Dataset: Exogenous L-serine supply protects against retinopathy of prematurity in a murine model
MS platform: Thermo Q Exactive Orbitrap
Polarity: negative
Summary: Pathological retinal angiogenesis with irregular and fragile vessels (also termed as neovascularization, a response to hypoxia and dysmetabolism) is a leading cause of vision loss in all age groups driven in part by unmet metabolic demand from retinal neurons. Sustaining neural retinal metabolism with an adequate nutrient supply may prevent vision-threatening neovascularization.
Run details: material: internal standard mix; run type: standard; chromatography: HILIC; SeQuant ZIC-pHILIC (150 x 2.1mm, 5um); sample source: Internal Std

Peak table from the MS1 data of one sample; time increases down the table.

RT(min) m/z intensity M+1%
16.61 309.1519 9.9e3 -
16.61 221.9244 9.5e3 -
16.61 84.6992 9.4e3 -
16.61 129.0179 9.3e3 -
16.61 436.8922 9.1e3 -
16.61 278.8446 8.9e3 -
16.61 115.5758 6.8e3 -
16.61 116.9815 6.7e3 -
16.61 238.6234 6.4e3 -
16.61 279.6632 6.2e3 -
16.61 187.2134 6.0e3 -
16.64 318.8719 3.2e4 -
16.64 299.8569 2.6e4 25
16.64 357.0240 2.5e4 -
16.64 538.7287 2.2e4 -
16.64 300.8541 2.0e4 -
16.64 342.8643 2.0e4 -
16.64 196.8935 1.8e4 -
16.64 434.8374 1.7e4 -
16.64 146.9196 1.6e4 -
16.64 249.8753 1.5e4 -
16.64 274.8711 1.5e4 -
16.64 762.6532 1.4e4 -
16.64 516.7459 1.4e4 -
16.64 112.9359 1.3e4 -
16.64 338.8497 1.2e4 -
16.64 406.8817 1.2e4 -
16.64 147.0662 1.2e4 -
16.64 538.7177 1.1e4 -
16.64 183.0102 1.1e4 -
16.64 419.8451 1.0e4 -
16.64 474.8116 1.0e4 -
16.64 78.3842 9.7e3 -
16.64 220.8798 9.6e3 -
16.64 293.1784 9.3e3 -
16.64 598.7482 8.4e3 -
16.64 326.8358 7.9e3 -
16.64 480.7932 7.7e3 -
16.64 175.9357 7.7e3 -
16.64 156.9254 7.5e3 -
16.64 574.9171 7.2e3 -
16.64 176.8939 6.7e3 -
16.64 78.3527 5.9e3 -
16.64 237.8690 5.7e3 -
16.64 84.5334 5.6e3 -
16.64 279.6603 5.6e3 -
16.64 69.9153 5.5e3 -
16.66 420.8416 3.6e4 -
16.66 318.8647 3.5e4 -
16.66 139.0056 3.1e4 -
16.66 426.9408 2.7e4 -
16.66 217.8346 2.4e4 -
16.66 454.8118 1.2e4 -
16.66 78.3832 1.1e4 -
16.66 280.8468 1.1e4 -
16.66 338.8155 9.8e3 -
16.66 502.7354 9.7e3 -
16.66 374.8148 9.6e3 -
16.66 498.8191 9.4e3 -
16.66 69.9158 9.4e3 -
16.66 556.7666 9.2e3 -
16.66 222.8953 9.2e3 -
16.66 740.6707 9.1e3 -
16.66 400.8709 8.8e3 -
16.66 629.2350 7.5e3 -
16.66 111.0550 7.4e3 -
16.66 462.2999 7.2e3 -
16.68 544.7354 2.0e4 -
16.68 143.9142 1.7e4 -
16.68 121.0281 1.6e4 -
16.68 193.0226 1.2e4 -
16.68 149.0077 1.0e4 -
16.68 307.8438 1.0e4 -
16.68 582.6917 7.5e3 -
16.68 160.9281 7.1e3 -
16.68 100.6789 7.0e3 -
16.68 157.3098 6.1e3 -
16.68 295.1362 5.7e3 -
16.71 313.1633 2.8e4 -
16.71 98.9546 2.7e4 -
16.71 94.9957 2.4e4 -
16.71 274.9526 1.6e4 -
16.71 115.0023 1.2e4 -
16.71 84.6981 1.1e4 -
16.71 323.1674 1.1e4 -
16.71 221.9265 9.9e3 -
16.71 424.7857 9.6e3 -
16.71 421.7773 9.4e3 -
16.71 173.0078 9.2e3 -
16.71 353.2144 8.0e3 -
16.71 316.8300 7.8e3 -
16.71 149.0455 7.7e3 -
16.71 119.0390 7.5e3 -
16.71 108.0189 7.2e3 -
16.71 134.0402 7.1e3 -
16.71 283.8001 6.1e3 -
16.71 100.6783 5.7e3 -
16.73 137.9392 3.6e4 -
16.73 358.8498 2.4e4 -
16.73 207.0108 1.6e4 -
16.73 380.8316 1.6e4 -
16.73 236.9015 1.5e4 -
16.73 84.9499 1.1e4 -
16.73 588.6992 9.6e3 -
16.73 78.3824 9.1e3 -
16.73 195.9123 7.9e3 -
16.73 582.6810 7.7e3 -
16.73 400.8055 7.3e3 -
16.73 185.9083 6.9e3 -
16.73 134.0386 6.8e3 -
16.73 194.9451 6.7e3 -
16.73 278.9195 6.5e3 -
16.73 115.5748 6.4e3 -
16.73 906.0993 6.3e3 -
16.73 328.1822 6.1e3 -
16.73 245.0418 5.6e3 -
16.75 378.8425 2.7e4 -
16.75 176.9423 1.4e4 -
16.75 410.7863 1.3e4 -
16.75 604.6731 1.1e4 -
16.75 265.8714 9.6e3 -
16.75 550.7999 9.3e3 -
16.75 356.8968 9.2e3 -
16.75 396.8050 6.4e3 -
16.75 418.7871 6.0e3 -
16.75 88.4875 5.8e3 -
16.77 471.1169 1.7e4 -
16.77 177.9017 1.6e4 -
16.77 327.1897 1.4e4 -
16.77 314.8789 1.4e4 -
16.77 262.8768 1.3e4 -
16.77 566.7172 1.2e4 -
16.77 176.9346 1.1e4 -
16.77 472.7934 1.1e4 -
16.77 198.9820 8.7e3 -
16.77 514.1662 8.6e3 -
16.77 314.1666 7.4e3 -
16.77 320.0611 7.0e3 -
16.77 353.9484 6.2e3 -
16.79 290.8414 2.1e4 -
16.79 338.8861 1.5e4 -
16.79 279.8505 1.3e4 -
16.79 313.1741 1.2e4 -
16.79 95.9748 1.2e4 -
16.79 299.1476 1.2e4 -
16.79 84.6988 9.4e3 -
16.79 402.8130 9.3e3 -
16.79 341.2052 9.0e3 -
16.79 254.8805 8.7e3 -
16.79 440.7553 7.1e3 -
16.79 118.9924 7.1e3 -
16.79 432.7723 6.9e3 -
16.79 96.9415 6.8e3 -
16.79 139.9975 6.0e3 -
16.79 366.8280 5.8e3 -
16.82 175.9451 2.4e4 -
16.82 456.8195 2.2e4 -
16.82 253.9225 2.1e4 -
16.82 236.9093 1.6e4 -
16.82 400.8241 1.3e4 -
16.82 156.9349 1.2e4 -
16.82 369.8369 8.0e3 -
16.82 337.1830 7.8e3 -
16.82 322.8470 7.7e3 -
16.82 276.9304 7.6e3 -
16.82 560.7096 7.6e3 -
16.82 270.9336 7.3e3 -
16.82 293.1782 6.6e3 -
16.82 224.8971 6.4e3 -
16.82 274.8898 6.0e3 -
16.82 416.8635 6.0e3 -
16.84 235.9121 2.1e4 -
16.84 254.9122 2.0e4 -
16.84 270.9242 1.7e4 -
16.84 254.9199 1.4e4 -
16.84 294.8792 1.3e4 -
16.84 258.9199 1.0e4 -
16.84 246.9487 9.8e3 -
16.84 348.9013 9.1e3 -
16.84 213.0107 7.5e3 -
16.84 348.9334 6.9e3 -
16.84 416.7980 6.1e3 -
16.84 502.9279 6.0e3 -
16.84 163.0234 5.9e3 -
16.84 527.1787 5.8e3 -
16.86 348.9109 1.3e4 -
16.86 406.9010 7.8e3 -
16.86 388.8186 6.1e3 -
16.88 335.9009 1.4e4 -
16.88 396.8637 1.1e4 -
16.88 390.8671 8.9e3 -
16.88 258.9490 8.5e3 -
16.88 577.1254 6.8e3 -
16.88 76.9567 6.7e3 -
16.88 276.8624 5.8e3 -
16.91 500.1505 1.0e4 -
16.91 486.1351 9.3e3 -
16.91 149.0453 7.3e3 -
16.91 144.0552 6.3e3 -
16.91 236.9168 6.2e3 -
16.91 107.0237 5.7e3 -
16.93 94.9957 2.7e4 -
16.93 172.9975 9.8e3 -
16.93 591.1405 5.7e3 -
16.95 513.1638 3.1e4 -
16.95 474.8411 8.6e3 -
16.95 267.0709 8.4e3 -
16.95 205.0703 6.8e3 -
16.95 414.8743 6.7e3 -
16.98 208.9332 2.2e4 -
16.98 146.0444 1.1e4 -
16.98 563.1093 6.0e3 -
17.00 210.9303 1.1e4 -
17.00 337.8968 9.0e3 -
17.00 890.2818 6.8e3 96
17.00 136.9900 5.6e3 -
17.00 187.0607 5.6e3 -
17.04 175.0233 8.1e3 -
17.04 140.0087 7.0e3 -
17.07 339.8546 1.0e4 -
17.09 317.8727 3.0e4 -
17.09 183.9985 1.9e4 -
17.11 94.9628 2.7e4 -
17.11 154.9117 6.4e3 -
17.16 216.9204 1.7e4 -
17.18 94.9962 3.0e4 -
17.18 286.9108 8.7e3 -
17.21 185.8669 1.7e4 -
17.21 172.9977 1.6e4 -
17.21 154.9804 9.4e3 -
17.21 119.0391 8.3e3 -
17.21 76.9808 8.1e3 -
17.23 187.8650 1.5e4 -
17.25 297.7670 5.7e3 -
17.27 137.0261 1.6e4 -
17.30 195.9044 3.1e4 11
17.30 94.9957 2.9e4 -
17.32 370.8675 2.3e4 -
17.32 84.6980 6.4e3 -
17.34 295.7687 7.0e3 -
17.34 109.9903 5.9e3 -
17.37 205.8312 3.3e4 -
17.37 94.9622 3.2e4 -
17.37 312.8976 1.3e4 -
17.37 154.9105 9.8e3 -
17.37 118.9919 9.5e3 -
17.37 76.9565 8.2e3 -
17.37 274.8795 7.9e3 -
17.39 147.0283 1.1e4 -
17.39 256.8944 8.5e3 -
17.41 173.9606 5.6e3 -
17.41 258.9567 5.5e3 -
17.48 172.9150 2.3e4 -
17.48 235.9522 1.6e4 -
17.48 334.9372 1.5e4 -
17.48 147.0282 8.5e3 -
17.62 94.9627 2.9e4 -
17.62 124.0059 8.3e3 -
17.62 185.1103 6.4e3 -
17.64 134.0345 1.4e4 -
17.64 220.1456 6.7e3 -
17.64 88.4881 6.3e3 -
17.64 115.9382 5.6e3 -
17.67 76.9810 8.5e3 -
17.67 188.0199 5.5e3 -
17.69 175.0611 1.3e4 -
17.69 196.9274 1.2e4 -
17.69 316.9264 6.2e3 -
17.69 161.0451 5.6e3 -
17.74 214.9381 6.6e3 -
17.76 134.0457 7.3e3 -
17.76 274.9050 7.0e3 -
17.76 152.9256 6.9e3 -
17.76 164.0451 5.5e3 -
17.78 149.0454 1.3e4 -
17.78 119.0236 6.5e3 -
17.80 161.0454 8.9e3 -
17.80 173.9606 6.0e3 -
17.85 94.9957 3.1e4 -
17.85 154.9807 1.0e4 -
17.85 119.0391 9.0e3 -
17.85 150.9456 5.6e3 -
17.87 158.9426 5.7e3 -
17.90 101.0051 8.0e3 -
17.92 94.9623 3.2e4 -
17.92 154.9112 1.0e4 -
17.92 118.9920 9.3e3 -
17.94 157.0505 2.5e4 -
17.94 149.0454 1.2e4 -
17.94 89.0132 6.6e3 -
17.94 84.6988 6.5e3 -
17.94 162.0771 5.8e3 -
17.97 171.0662 2.4e4 -
17.97 212.0928 7.1e3 -
17.97 106.0198 6.9e3 -
17.97 203.0924 6.5e3 -
17.97 165.0767 6.0e3 -
17.97 156.0552 5.7e3 -
18.06 147.0283 9.1e3 -
18.06 192.9182 8.2e3 -
18.06 161.0454 7.6e3 -
18.06 118.9925 7.1e3 -
18.08 196.0515 1.4e4 -
18.08 120.0202 1.3e4 -
18.10 80.9639 3.1e4 -
18.10 164.0101 1.6e4 -
18.10 78.3835 6.5e3 -
18.13 142.0152 1.3e4 -
18.13 236.9201 7.4e3 -
18.15 136.9350 1.6e4 -
18.17 119.0396 7.3e3 -
18.22 94.9626 3.2e4 -
18.29 198.0771 1.2e4 -
18.29 216.9204 1.1e4 -
18.29 134.0457 8.8e3 -
18.29 185.0819 7.2e3 -
18.29 159.0297 5.6e3 -
18.31 172.9983 1.8e4 -
18.31 193.0717 5.5e3 -
18.33 175.0612 1.8e4 -
18.33 160.0500 1.7e4 -
18.33 149.0455 1.4e4 -
18.33 146.0709 1.2e4 -
18.33 119.0387 9.0e3 -
18.33 243.0987 6.8e3 -
18.33 106.0593 6.2e3 -
18.33 199.0611 5.8e3 -
18.38 121.0124 2.7e4 -
18.38 97.0394 6.7e3 -
18.40 94.9623 3.3e4 -
18.40 76.9564 8.6e3 -
18.40 139.0498 5.7e3 -
18.42 88.4876 6.0e3 -
18.45 176.9278 2.4e4 -
18.47 94.9957 3.1e4 -
18.47 172.9970 1.8e4 -
18.47 161.0455 9.2e3 -
18.47 76.9810 8.3e3 -
18.49 225.0881 7.5e3 -
18.49 173.0818 6.8e3 -
18.49 96.0554 6.1e3 -
18.52 170.0809 5.6e3 -
18.52 295.7688 5.5e3 -
18.54 172.9159 2.3e4 -
18.54 84.6989 6.4e3 -
18.56 294.8946 5.7e3 -
18.59 94.9627 3.1e4 -
18.59 154.9116 9.3e3 -
18.59 118.9924 7.9e3 -
18.61 178.9614 6.3e3 -
18.63 94.9962 3.3e4 -
18.63 76.9811 8.4e3 -
18.63 221.9262 5.8e3 -
18.65 180.9900 6.7e3 -
18.65 214.9127 5.8e3 -
18.65 78.3840 5.5e3 -
18.68 234.9310 3.3e4 -
18.72 94.9956 2.8e4 -
18.72 172.9967 1.6e4 -
18.72 283.0299 7.3e3 -
18.75 228.9141 1.8e4 -
18.75 117.0189 6.6e3 -
18.77 94.9624 3.2e4 -
18.77 172.9152 2.6e4 -
18.77 340.8388 2.0e4 -
18.77 362.8208 9.6e3 -
18.77 147.0291 8.9e3 -
18.77 200.0927 6.3e3 -
18.77 378.7948 5.6e3 -
18.86 120.0189 3.1e4 -
18.86 150.9366 1.8e4 -
18.86 176.9277 1.8e4 -
18.86 189.0768 1.3e4 -
18.86 161.0455 8.6e3 -
18.88 216.9204 1.6e4 -
18.93 149.0455 1.4e4 -
18.93 119.0600 5.9e3 -
18.93 196.0614 5.6e3 -
18.95 78.3836 6.7e3 -
18.95 164.0814 6.0e3 -
19.00 154.9807 1.1e4 -
19.00 119.0392 9.1e3 -
19.00 76.9808 8.4e3 -
19.02 354.8646 6.2e3 -
19.04 84.6992 6.3e3 -
19.04 334.8718 5.7e3 -
19.04 69.9160 5.7e3 -
19.07 172.9149 2.5e4 -
19.07 176.9277 2.0e4 -
19.09 185.1103 6.2e3 -
19.11 148.9717 1.7e4 -
19.11 203.0924 6.3e3 -
19.13 94.9957 3.3e4 -
19.13 172.9971 1.9e4 -
19.16 88.4876 5.5e3 -
19.18 78.3833 7.8e3 -
19.20 178.9823 3.2e4 -
19.20 183.0662 5.8e3 -
19.25 157.9422 5.6e3 -
19.27 371.8669 7.1e3 -
